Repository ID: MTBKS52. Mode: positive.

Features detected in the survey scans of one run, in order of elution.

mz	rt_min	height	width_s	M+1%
181.049	4.19	7.7e1	4	-
1160.244	4.20	1.5e1	4	-
577.118	4.21	5.1e1	2	-
373.223	4.21	1.5e1	4	-
177.053	4.22	4.8e1	4	-
130.968	4.23	4.2e1	23	-
330.223	4.23	4.2e1	3	-
581.116	4.23	2.8e1	10	-
610.215	4.24	6.4e1	5	-
128.952	4.24	3.3e1	4	-
1211.189	4.28	6.8e1	4	58
1836.234	4.28	4.6e1	3	-
529.011	4.28	3.5e1	5	-
341.120	4.28	2.6e1	5	-
1783.322	4.29	5.8e1	2	-
1838.235	4.29	4.5e1	3	-
633.076	4.30	5.1e1	4	-
186.951	4.31	2.0e1	5	-
577.121	4.32	6.3e1	2	-
787.154	4.32	5.0e1	4	-
339.062	4.33	7.4e1	6	-
130.016	4.33	1.5e1	3	-
593.118	4.34	6.6e1	3	-
113.968	4.34	4.5e1	6	-
338.070	4.34	3.3e1	5	-
815.150	4.35	5.3e1	3	-
817.158	4.35	4.6e1	3	-
579.122	4.35	3.5e1	5	-
535.117	4.35	2.9e1	3	-
737.094	4.35	3.9e1	3	-
158.001	4.35	3.1e1	4	-
608.920	4.36	3.1e1	4	-
186.955	4.37	1.9e1	5	-
1566.168	4.38	5.7e1	3	-
395.076	4.38	5.7e1	2	-
664.030	4.38	4.5e1	4	-
339.054	4.38	4.1e1	6	-
472.012	4.38	2.4e1	2	-
452.199	4.38	2.1e1	3	-
197.079	4.39	7.2e1	3	-
